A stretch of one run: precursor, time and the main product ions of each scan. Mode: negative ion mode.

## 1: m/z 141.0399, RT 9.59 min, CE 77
- ++++, over 50%: 59.014

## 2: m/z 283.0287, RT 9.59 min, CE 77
- ++++, over 50%: 59.014 / 201.026
- +++, 15 to 50%: 58.809 / 103.254

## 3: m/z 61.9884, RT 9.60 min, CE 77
- ++++, over 50%: 61.988
- ++, 4 to 15%: 45.993

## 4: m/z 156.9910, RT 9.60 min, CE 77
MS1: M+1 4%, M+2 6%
- ++++, over 50%: 59.014
- +, up to 4%: 104.903 / 112.922

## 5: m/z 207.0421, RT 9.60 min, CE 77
- ++++, over 50%: 61.988
- ++, 4 to 15%: 48.499 / 122.065 / 134.995

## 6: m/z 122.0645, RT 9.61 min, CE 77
- ++++, over 50%: 76.032
- +++, 15 to 50%: 61.988 / 122.064

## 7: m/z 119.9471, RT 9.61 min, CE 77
- ++++, over 50%: 61.988
- ++, 4 to 15%: 49.032 / 77.970

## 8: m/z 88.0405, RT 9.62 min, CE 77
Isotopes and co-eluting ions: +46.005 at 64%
- ++++, over 50%: 88.040
- ++, 4 to 15%: 72.729

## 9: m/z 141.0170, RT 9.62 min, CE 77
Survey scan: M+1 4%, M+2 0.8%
- ++++, over 50%: 59.014

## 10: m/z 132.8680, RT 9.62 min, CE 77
- ++++, over 50%: 132.868
- ++, 4 to 15%: 58.259 / 61.271 / 69.428

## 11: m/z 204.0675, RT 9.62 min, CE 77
- ++++, over 50%: 76.032 / 122.065
- +++, 15 to 50%: 57.024 / 163.039

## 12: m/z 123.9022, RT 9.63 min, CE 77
- ++++, over 50%: 123.902
- ++, 4 to 15%: 41.430 / 43.306 / 54.931 / 59.473 / 100.197

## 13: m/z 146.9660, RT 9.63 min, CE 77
- ++++, over 50%: 61.988
- +, up to 4%: 45.994 / 146.967

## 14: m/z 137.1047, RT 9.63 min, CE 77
- ++++, over 50%: 137.105
- ++, 4 to 15%: 45.948 / 87.033

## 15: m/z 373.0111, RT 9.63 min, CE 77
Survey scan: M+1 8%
- ++++, over 50%: 59.014 / 64.606 / 67.782 / 70.698 / 82.300 / 90.478 / 112.000 / 141.018

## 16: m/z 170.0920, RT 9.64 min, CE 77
- ++++, over 50%: 40.352 / 60.425 / 63.523 / 72.171 / 79.046 / 97.431 / 134.787 / 153.066 / 170.092

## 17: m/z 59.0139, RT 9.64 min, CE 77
- ++++, over 50%: 59.014
- +++, 15 to 50%: 50.693

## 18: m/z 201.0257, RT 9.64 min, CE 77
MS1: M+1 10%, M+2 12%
- ++++, over 50%: 59.014
- ++, 4 to 15%: 157.036 / 201.026
- +, up to 4%: 138.894

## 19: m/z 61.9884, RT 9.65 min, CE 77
- ++++, over 50%: 61.988
- ++, 4 to 15%: 45.994

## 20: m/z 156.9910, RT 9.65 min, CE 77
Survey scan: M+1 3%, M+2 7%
- ++++, over 50%: 59.014
- ++, 4 to 15%: 40.341 / 47.779 / 52.427 / 53.236 / 57.772 / 114.287
- +, up to 4%: 61.489 / 62.369

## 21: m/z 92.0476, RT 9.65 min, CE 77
- ++++, over 50%: 92.048
- ++, 4 to 15%: 65.015 / 85.022

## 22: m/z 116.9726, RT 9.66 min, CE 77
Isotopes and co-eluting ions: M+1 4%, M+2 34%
- ++++, over 50%: 41.079 / 73.030 / 99.926

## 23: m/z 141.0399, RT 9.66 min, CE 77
- ++++, over 50%: 59.014

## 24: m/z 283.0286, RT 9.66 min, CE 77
- ++++, over 50%: 59.014
- +++, 15 to 50%: 124.027 / 184.798 / 201.025 / 212.963

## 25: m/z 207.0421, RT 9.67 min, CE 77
- ++++, over 50%: 61.988
- ++, 4 to 15%: 56.652 / 59.138 / 71.684 / 73.101 / 108.736 / 122.064

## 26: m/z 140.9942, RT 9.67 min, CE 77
- ++++, over 50%: 59.014

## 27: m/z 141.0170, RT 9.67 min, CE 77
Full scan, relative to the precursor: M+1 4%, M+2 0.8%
- ++++, over 50%: 59.014

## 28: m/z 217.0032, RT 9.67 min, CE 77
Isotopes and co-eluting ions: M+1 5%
- ++++, over 50%: 59.014
- +++, 15 to 50%: 174.993
- ++, 4 to 15%: 217.003
- +, up to 4%: 56.070

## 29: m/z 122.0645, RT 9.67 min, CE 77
- ++++, over 50%: 76.032
- +++, 15 to 50%: 61.988 / 122.065
- ++, 4 to 15%: 47.958

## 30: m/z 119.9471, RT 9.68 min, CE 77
- ++++, over 50%: 61.988
- ++, 4 to 15%: 52.328 / 53.243

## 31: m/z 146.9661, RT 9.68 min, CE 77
- ++++, over 50%: 61.988
- +, up to 4%: 45.994 / 146.966

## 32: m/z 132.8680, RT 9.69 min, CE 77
- ++++, over 50%: 132.868
- ++, 4 to 15%: 83.507
- +, up to 4%: 70.335

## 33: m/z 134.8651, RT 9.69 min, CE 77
- ++++, over 50%: 134.866
- +, up to 4%: 89.572

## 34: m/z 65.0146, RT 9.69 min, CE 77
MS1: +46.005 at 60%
- ++++, over 50%: 65.015
- ++, 4 to 15%: 41.167

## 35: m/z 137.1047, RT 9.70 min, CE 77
- ++++, over 50%: 137.105
- ++, 4 to 15%: 76.970 / 94.981

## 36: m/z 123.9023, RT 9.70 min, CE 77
- ++++, over 50%: 123.902
- ++, 4 to 15%: 63.593 / 84.635 / 86.574

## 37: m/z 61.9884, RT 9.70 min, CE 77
- ++++, over 50%: 61.988
- ++, 4 to 15%: 45.994

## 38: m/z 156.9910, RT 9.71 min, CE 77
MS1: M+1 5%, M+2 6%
- ++++, over 50%: 59.014
- ++, 4 to 15%: 101.039 / 104.920 / 112.016

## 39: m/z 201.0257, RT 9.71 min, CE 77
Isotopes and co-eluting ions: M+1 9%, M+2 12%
- ++++, over 50%: 59.014
- ++, 4 to 15%: 157.037 / 201.026
- +, up to 4%: 52.544 / 52.777 / 69.445

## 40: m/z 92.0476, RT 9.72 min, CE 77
- ++++, over 50%: 92.048
- ++, 4 to 15%: 60.954 / 69.920

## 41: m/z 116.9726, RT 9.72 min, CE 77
- ++++, over 50%: 73.030 / 99.926
- +++, 15 to 50%: 46.428 / 87.254

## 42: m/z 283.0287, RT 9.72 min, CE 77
- ++++, over 50%: 59.014
- +++, 15 to 50%: 66.672 / 81.535 / 226.011

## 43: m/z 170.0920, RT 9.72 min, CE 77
- ++++, over 50%: 48.956 / 49.796 / 56.354 / 65.809 / 90.230 / 103.365 / 153.066 / 155.318 / 167.857

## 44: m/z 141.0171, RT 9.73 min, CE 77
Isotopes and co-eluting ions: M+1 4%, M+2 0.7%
- ++++, over 50%: 59.014

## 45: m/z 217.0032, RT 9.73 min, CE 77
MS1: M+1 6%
- ++++, over 50%: 59.014
- +++, 15 to 50%: 174.993
- ++, 4 to 15%: 217.004
- +, up to 4%: 112.933 / 191.214

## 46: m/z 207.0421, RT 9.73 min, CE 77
- ++++, over 50%: 61.988
- ++, 4 to 15%: 51.913 / 65.094 / 75.933 / 76.031 / 100.058 / 122.065 / 194.068 / 194.157

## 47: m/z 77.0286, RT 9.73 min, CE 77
- ++++, over 50%: 77.029
- ++, 4 to 15%: 40.515 / 41.635 / 45.377 / 46.827 / 75.149

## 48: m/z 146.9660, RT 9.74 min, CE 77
- ++++, over 50%: 61.988
- +, up to 4%: 45.994 / 146.966

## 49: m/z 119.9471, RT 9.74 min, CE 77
- ++++, over 50%: 61.988
- ++, 4 to 15%: 68.098 / 119.947

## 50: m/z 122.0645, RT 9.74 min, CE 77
- ++++, over 50%: 76.032
- +++, 15 to 50%: 61.988 / 122.065

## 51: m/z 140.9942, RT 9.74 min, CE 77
- ++++, over 50%: 59.014

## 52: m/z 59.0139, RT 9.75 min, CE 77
- ++++, over 50%: 59.014

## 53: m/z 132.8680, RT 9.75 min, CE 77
- ++++, over 50%: 132.868
- ++, 4 to 15%: 40.626 / 69.551 / 77.386 / 83.333
- +, up to 4%: 55.238 / 56.274 / 75.934 / 115.211

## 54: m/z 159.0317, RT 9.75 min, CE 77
- ++++, over 50%: 77.029
- +++, 15 to 50%: 59.014 / 61.988 / 99.926 / 114.949 / 116.928
- ++, 4 to 15%: 54.991 / 92.864

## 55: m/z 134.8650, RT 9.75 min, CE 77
- ++++, over 50%: 134.866
- ++, 4 to 15%: 46.733 / 49.787 / 53.109 / 66.848 / 110.193 / 110.744

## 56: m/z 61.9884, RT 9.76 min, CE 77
- ++++, over 50%: 61.988
- ++, 4 to 15%: 45.994

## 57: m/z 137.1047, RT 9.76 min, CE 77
- ++++, over 50%: 137.105
- ++, 4 to 15%: 40.673 / 57.854 / 121.609 / 124.725 / 135.591

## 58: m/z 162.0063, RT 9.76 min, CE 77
- ++++, over 50%: 61.988
- ++, 4 to 15%: 44.948 / 48.911 / 128.114

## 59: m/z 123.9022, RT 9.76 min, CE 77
- ++++, over 50%: 123.902
- ++, 4 to 15%: 51.078 / 65.339 / 77.854 / 91.686 / 94.349

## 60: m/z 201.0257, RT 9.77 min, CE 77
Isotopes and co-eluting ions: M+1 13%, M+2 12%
- ++++, over 50%: 59.014
- ++, 4 to 15%: 201.026
- +, up to 4%: 50.037 / 116.034

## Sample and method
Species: Escherichia coli
MS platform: Thermo Orbitrap Exploris 240
This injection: time: 2 h; strain: clinical isolate; dose: 4x MIC; material: bacterial cell pellet
Data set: Evaluation of in vitro pharmacodynamic drug interactions of ceftazidime-avibactam with tigecycline in ESBL- (extended spectrum beta-lactamase) and carbapenemase producing Escherichia coli
